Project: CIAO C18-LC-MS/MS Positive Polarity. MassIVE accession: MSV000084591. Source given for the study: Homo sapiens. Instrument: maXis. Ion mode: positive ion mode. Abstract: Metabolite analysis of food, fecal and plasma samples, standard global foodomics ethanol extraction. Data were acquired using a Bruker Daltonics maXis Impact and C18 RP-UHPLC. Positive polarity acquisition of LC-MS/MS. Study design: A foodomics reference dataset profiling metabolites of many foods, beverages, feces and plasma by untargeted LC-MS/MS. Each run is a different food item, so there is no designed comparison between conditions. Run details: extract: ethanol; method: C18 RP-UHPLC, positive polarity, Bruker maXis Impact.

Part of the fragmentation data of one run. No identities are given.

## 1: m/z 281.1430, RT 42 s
Strong (>25%):
136.0742 123.0790
Weak (<25%):
119.0500 91.0526 201.0479 116.0688 234.0970 179.1081 92.0570 165.0534

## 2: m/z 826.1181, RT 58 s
Strong (>25%):
622.0281 188.0695
Weak (<25%):
205.0965 623.0308 189.0721 146.0598 624.0278 644.0134 209.0804 206.0995

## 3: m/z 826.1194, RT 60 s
Strong (>25%):
622.0293 188.0689
Weak (<25%):
623.0284 205.0965 189.0723 206.1007 644.0146 209.0757 146.0590

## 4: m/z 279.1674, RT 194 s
Strong (>25%):
120.0797
Weak (<25%):
121.0839 103.0542 123.0791 221.1146 201.0475 97.0633 86.0958 110.0695 91.0537

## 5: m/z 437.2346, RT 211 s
Strong (>25%):
437.2340
Weak (<25%):
209.0759 251.1236 253.1420 403.2723 251.0897 267.1212 237.1100 120.0772 195.1058

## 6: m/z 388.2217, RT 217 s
Strong (>25%):
98.0953 215.1531
Weak (<25%):
245.1643 99.1003 388.2194 287.0516 262.1079 183.0603 149.0230 273.1590

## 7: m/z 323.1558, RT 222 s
Strong (>25%):
164.0697 136.0750 124.0738
Weak (<25%):
182.0810 165.0722 96.0794 138.0886

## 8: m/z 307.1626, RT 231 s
Strong (>25%):
164.0689 136.0741 138.0897
Weak (<25%):
152.0694 123.0769 137.0785 139.0927 180.1009 205.0782 133.0635

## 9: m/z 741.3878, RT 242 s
Strong (>25%):
741.3884
Weak (<25%):
427.1909 223.0965 255.1236 339.1431 345.1479 137.0557 469.1646 267.1172 84.0788

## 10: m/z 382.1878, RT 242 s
Strong (>25%):
260.1263 209.0769
Weak (<25%):
382.1890 237.1087 223.0970 153.0935 182.0831 287.1191 180.1005 197.0749

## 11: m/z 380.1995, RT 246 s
Strong (>25%):
180.1015
Weak (<25%):
303.1685 124.0727 120.0775 181.1056 126.1264 97.0656 138.0928 370.0825 123.0789

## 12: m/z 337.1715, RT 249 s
Strong (>25%):
164.0703 136.0739
Weak (<25%):
182.0815 165.0731 124.0742 285.1179 123.0805 209.0800 125.0817 249.1098

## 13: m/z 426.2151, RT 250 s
Strong (>25%):
180.1008
Weak (<25%):
426.2136 181.1029 126.0906 124.0731 237.1078 97.0638 223.0920 239.0900 424.1784

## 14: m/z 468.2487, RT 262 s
Strong (>25%):
344.1723
Weak (<25%):
345.1758 343.1645 468.2477 285.1601 271.1456 346.1811 180.1001 267.1220 286.1604

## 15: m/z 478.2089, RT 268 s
Strong (>25%):
416.1719 460.1964 404.1726 461.1970 417.1731
Weak (<25%):
432.2021 377.1476 378.1549 199.0859 399.1470

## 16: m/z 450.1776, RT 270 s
Strong (>25%):
390.1550 391.1438 373.1310
Weak (<25%):
450.1781 392.1479 377.1466 199.0860 433.1560 267.1193 109.0639

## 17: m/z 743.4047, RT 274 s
Strong (>25%):
743.4052
Weak (<25%):
133.0868 740.8980 177.1119 209.0797 155.0699 411.2069 255.1210 385.1805 123.0388

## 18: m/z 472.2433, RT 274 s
Strong (>25%):
180.1011
Weak (<25%):
345.1444 347.1589 303.1696 181.1036 168.0654 209.0776 346.1467 124.0730 123.0413

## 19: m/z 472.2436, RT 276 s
Strong (>25%):
180.1010
Weak (<25%):
347.1601 303.1687 345.1443 181.1039 124.0751 168.0653 348.1624 304.1730 123.0402

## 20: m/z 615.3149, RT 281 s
Strong (>25%):
615.3146 365.1464 492.2455 490.2290 366.1530 202.0824 613.2982 491.2360
Weak (<25%):
367.1623 190.0836

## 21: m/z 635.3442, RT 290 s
Strong (>25%):
387.1912 464.2179 465.2241 466.2313 468.2494
Weak (<25%):
388.1938 589.3017 593.3347 510.2604 511.2629

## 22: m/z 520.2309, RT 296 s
Strong (>25%):
461.1825 443.1709 460.1970 462.1835
Weak (<25%):
444.1733 199.0873 463.1884 123.0405 445.1835 478.2057

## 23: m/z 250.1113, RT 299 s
Strong (>25%):
182.0491 134.0457
Weak (<25%):
165.0245 184.0459 167.0246 194.0487 250.1104 135.0488 139.0044 183.0507

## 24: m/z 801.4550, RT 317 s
Strong (>25%):
303.1701 511.2905 387.2158 180.1012 374.2057
Weak (<25%):
209.1277 499.2918 512.2922 304.1742 676.3677

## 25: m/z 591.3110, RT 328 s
Strong (>25%):
301.1538 180.1010 343.1642 303.1682 344.1721 123.0404
Weak (<25%):
466.2350 302.1584 197.0789 591.3124

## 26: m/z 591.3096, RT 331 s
Strong (>25%):
343.1654 180.1016 301.1537 344.1736 303.1671 591.3097 195.0990
Weak (<25%):
271.1136 466.2332 302.1575

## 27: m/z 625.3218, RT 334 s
Strong (>25%):
622.0284
Weak (<25%):
623.0315 540.0058 477.9894 558.0159 393.9699 455.9864 475.9922 541.0100

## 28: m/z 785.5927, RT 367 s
Strong (>25%):
357.2783 373.2732 358.2805 355.2632
Weak (<25%):
339.2672 309.2568 391.2832 374.2753 356.2649 375.2872

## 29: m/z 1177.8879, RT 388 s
Strong (>25%):
357.2786 358.2820
Weak (<25%):
375.2891 785.5927 786.5964 339.2682 376.2925 359.2849 767.5818 787.5997

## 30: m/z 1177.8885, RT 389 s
Strong (>25%):
357.2788 358.2823
Weak (<25%):
375.2893 785.5933 786.5971 339.2685 376.2925 359.2849 767.5826

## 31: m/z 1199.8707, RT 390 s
Strong (>25%):
415.2816
Weak (<25%):
416.2855 807.5747 433.2924 808.5781 413.2660 809.5803 417.2871 434.2946

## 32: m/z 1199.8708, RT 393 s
Strong (>25%):
415.2816 416.2847
Weak (<25%):
807.5737 433.2902 808.5790 417.2816 413.2652 809.5850 434.3027

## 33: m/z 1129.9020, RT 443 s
Strong (>25%):
359.2942 360.2974
Weak (<25%):
341.2837 323.2727 342.2869 361.3006 195.1370 169.1213 149.1316 223.1687

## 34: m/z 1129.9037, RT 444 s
Strong (>25%):
359.2944 360.2976
Weak (<25%):
341.2837 323.2731 342.2871 195.1372 361.3008 149.1317 249.1845 263.2000

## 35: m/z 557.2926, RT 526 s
Strong (>25%):
123.0404 181.0835 197.0777 209.0779 123.0802 237.1076 295.1514 313.1632 195.0975 311.1441

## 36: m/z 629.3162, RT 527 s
Strong (>25%):
329.1567 123.0408 137.0571 209.0784 255.1203 195.0979 123.0800 181.0813 341.1541 183.0622

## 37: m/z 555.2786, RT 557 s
Strong (>25%):
123.0402 195.0991 181.0835 123.0788 197.0782 255.1207 295.1510 237.1079 137.0947 313.1597

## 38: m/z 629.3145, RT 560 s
Strong (>25%):
123.0412 329.1583 181.0817 341.1563 255.1193 313.1617 195.0984 197.0763 137.0561 209.0773

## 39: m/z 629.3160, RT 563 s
Strong (>25%):
329.1574 123.0407 181.0820 195.0992 197.0794 137.0565 255.1178 209.0777 313.1613 341.1588

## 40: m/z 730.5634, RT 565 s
Strong (>25%):
355.2631 430.2939 309.2570 337.2532 431.2966 356.2673 412.2848
Weak (<25%):
123.0402 329.1556 255.1189

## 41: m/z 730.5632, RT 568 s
Strong (>25%):
414.3003 209.0790 255.1198 355.2605 123.0405 430.2953 181.0838 329.1543 237.1102 385.1830

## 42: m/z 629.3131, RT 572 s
Strong (>25%):
329.1550 123.0408 209.0779 255.1204 197.0778 313.1651 195.0993 311.1444 325.1606 181.0816

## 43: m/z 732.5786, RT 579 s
Strong (>25%):
414.3003 415.3033
Weak (<25%):
339.2681 321.2584 215.1795 416.3052 340.2708 158.0799 329.1561 123.0401

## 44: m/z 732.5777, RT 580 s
Strong (>25%):
414.3001 415.3034
Weak (<25%):
339.2680 321.2576 158.0805 215.1786 340.2709 416.3059 229.1574 123.0405

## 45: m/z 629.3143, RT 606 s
Strong (>25%):
329.1568 123.0409 255.1195 181.0831 195.0981 341.1578 137.0564 313.1611 209.0766 323.1433

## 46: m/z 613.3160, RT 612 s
Strong (>25%):
329.1554 123.0403 181.0820 137.0561 197.0781 253.1038 311.1449 123.0786 255.1199 237.1102

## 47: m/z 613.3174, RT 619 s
Strong (>25%):
123.0404 329.1561 181.0820 313.1616 341.1552 209.0772 255.1193 195.0982 123.0781 137.0568

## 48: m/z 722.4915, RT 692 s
Strong (>25%):
551.3281 607.3911 495.2661 663.4528 608.3947 552.3322 664.4563
Weak (<25%):
496.2683 685.4363 439.2038

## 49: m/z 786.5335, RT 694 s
Strong (>25%):
124.0856 551.3290 607.3911 495.2659 663.4553
Weak (<25%):
608.3929 552.3362 664.4597 496.2696 125.0884

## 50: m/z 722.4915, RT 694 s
Strong (>25%):
551.3287 495.2663 607.3916 663.4539 608.3944 552.3328 496.2700 664.4575
Weak (<25%):
439.2032 685.4374

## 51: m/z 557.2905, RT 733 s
Strong (>25%):
123.0404 181.0825 223.0928 137.0568 255.1196 123.0783 209.0788 195.0971 197.0767 179.0656

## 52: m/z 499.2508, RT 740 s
Strong (>25%):
181.0832 123.0405 255.1185 195.0984 183.0624 223.0939 251.1244 197.0775 237.1094 209.0786

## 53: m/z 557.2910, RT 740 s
Strong (>25%):
123.0409 181.0836 255.1188 195.0986 313.1623 209.0774 197.0778 137.0564 555.2753 311.1475

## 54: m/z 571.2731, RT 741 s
Strong (>25%):
123.0409 329.1570 181.0827 137.0553 313.1621 209.0781 197.0769 255.1194 193.0833 195.0971

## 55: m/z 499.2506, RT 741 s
Strong (>25%):
123.0404 197.0779 181.0830 223.0926 209.0774 255.1207 183.0618 237.1076 499.2506 193.0831

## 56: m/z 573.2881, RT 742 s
Strong (>25%):
123.0400 329.1554 181.0818 255.1201 137.0565 313.1616 197.0769 267.1208 209.0760 237.1084

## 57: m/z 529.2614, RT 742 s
Strong (>25%):
123.0403 137.0552 255.1215 181.0832 209.0782 223.0909 193.0813 529.2646 197.0783 237.1110

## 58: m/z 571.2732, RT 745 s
Strong (>25%):
123.0399 329.1566 181.0824 255.1201 197.0770 313.1620 209.0780 223.0938 183.0616 237.1096

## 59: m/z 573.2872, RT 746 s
Strong (>25%):
329.1560 123.0416 197.0768 137.0566 255.1190 209.0779 313.1622 195.0981 181.0825 193.0824

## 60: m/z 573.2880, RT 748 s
Strong (>25%):
329.1555 123.0403 181.0831 197.0775 255.1209 137.0557 209.0766 183.0621 571.4731 311.1489

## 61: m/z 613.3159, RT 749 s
Strong (>25%):
329.1561 123.0402 181.0833 313.1616 341.1593 183.0618 197.0789 255.1195 209.0787 253.1033

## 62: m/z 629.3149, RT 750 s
Strong (>25%):
329.1554 123.0406 255.1191 197.0781 323.1459 313.1611 195.0990 209.0772 183.0622 237.1101

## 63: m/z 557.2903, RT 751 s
Strong (>25%):
123.0403 181.0825 195.0985 197.0775 209.0777 255.1194 137.0556 313.1640 235.1296 179.0671

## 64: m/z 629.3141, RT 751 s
Strong (>25%):
329.1568 123.0403 341.1562 209.0788 181.0824 255.1198 313.1609 137.0571 195.0996 325.1604

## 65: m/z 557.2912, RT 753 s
Strong (>25%):
123.0399 181.0826 197.0775 137.0559 209.0778 255.1194 237.1093 329.1579 557.2933 223.0939

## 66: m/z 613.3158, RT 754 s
Strong (>25%):
329.1564 341.1563 123.0409 313.1613 209.0771 237.1083 137.0561 181.0817 195.0985 197.0770

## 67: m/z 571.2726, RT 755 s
Strong (>25%):
123.0402 329.1561 255.1193 209.0766 137.0565 181.0835 313.1606 295.1526 311.1467 197.0768

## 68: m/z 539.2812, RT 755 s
Strong (>25%):
123.0409 181.0829 237.1103 251.1274 295.1500 223.0939 137.0566 209.0780 293.1347 163.0729

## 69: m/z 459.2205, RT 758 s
Strong (>25%):
123.0406 255.1199 197.0771 183.0622 181.0825 137.0550 269.1350 138.0622 329.1609
Weak (<25%):
267.1172

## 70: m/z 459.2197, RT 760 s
Strong (>25%):
123.0401 255.1196 197.0779 269.1332 181.0828 183.0628 329.1534 179.0658 137.0574 325.1614

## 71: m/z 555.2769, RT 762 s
Strong (>25%):
123.0409 181.0830 255.1194 237.1093 251.1253 197.0781 295.1508 193.0834 313.1635 295.1139

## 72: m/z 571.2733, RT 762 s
Strong (>25%):
329.1560 123.0403 181.0823 197.0784 255.1203 195.0995 267.1198 295.1520 137.0566 313.1623

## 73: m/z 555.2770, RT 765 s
Strong (>25%):
123.0409 181.0822 209.0781 237.1102 197.0774 195.0975 255.1191 137.0576 295.1131 193.0825

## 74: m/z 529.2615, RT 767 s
Strong (>25%):
123.0410 197.0774 181.0819 209.0771 267.1197 255.1192 195.0986 137.0567 193.0812 223.0938

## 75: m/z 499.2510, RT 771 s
Strong (>25%):
123.0406 181.0825 223.0915 255.1192 235.1292 237.1095 137.0566 209.0789 197.0784 195.0998

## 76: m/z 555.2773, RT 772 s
Strong (>25%):
123.0404 181.0822 209.0768 237.1091 195.0996 255.1201 137.0564 313.1619 267.1194 295.1519

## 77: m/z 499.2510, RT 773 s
Strong (>25%):
123.0409 181.0816 255.1189 195.0981 237.1080 209.0774 137.0553 183.0634 177.0874 223.0911

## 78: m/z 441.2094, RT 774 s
Strong (>25%):
123.0403 181.0824 255.1190 209.0766 177.0873 237.1090 197.0781 137.0548 195.0986 235.1308

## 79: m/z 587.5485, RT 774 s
Strong (>25%):
587.5488
Weak (<25%):
329.1575 123.0403 255.1198 181.0823 209.0774 197.0780 313.1621 183.0619 195.0993

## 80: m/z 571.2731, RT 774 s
Strong (>25%):
329.1566 123.0410 181.0820 255.1188 209.0773 313.1625 197.0776 137.0562 237.1090 253.1030

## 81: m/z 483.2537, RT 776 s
Strong (>25%):
123.0398 237.1084 181.0823 223.0918 255.1198 195.0981 235.1290 193.0811 351.1787 483.2540

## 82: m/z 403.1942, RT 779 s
Strong (>25%):
255.1194 123.0404 197.0774 137.0560 183.0610 181.0826 211.0915
Weak (<25%):
138.0629 401.2216 329.1541

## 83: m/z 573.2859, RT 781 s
Strong (>25%):
123.0408 255.1196 329.1566 181.0812 197.0779 195.0980 311.1476 137.0559 237.1083 313.1619

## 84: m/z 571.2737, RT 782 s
Strong (>25%):
123.0404 181.0815 329.1564 209.0772 255.1195 197.0774 137.0563 267.1183 193.0827 195.0980

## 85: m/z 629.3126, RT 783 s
Strong (>25%):
329.1555 255.1181 123.0402 313.1620 181.0832 197.0772 341.1558 137.0565 195.0977 209.0791

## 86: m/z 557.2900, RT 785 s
Strong (>25%):
123.0403 181.0823 255.1205 197.0777 137.0555 555.2759 237.1081 195.0979 177.0868 209.0769

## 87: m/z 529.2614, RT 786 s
Strong (>25%):
181.0821 209.0770 123.0401 267.1190 197.0777 137.0561 255.1200 195.1000 529.2632 325.1620

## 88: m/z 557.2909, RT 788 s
Strong (>25%):
123.0397 181.0822 195.0984 209.0774 255.1195 197.0791 253.1052 193.0829 237.1112 223.0931

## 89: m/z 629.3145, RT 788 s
Strong (>25%):
329.1561 123.0404 255.1199 181.0830 209.0771 197.0776 137.0568 313.1617 267.1201 195.0990
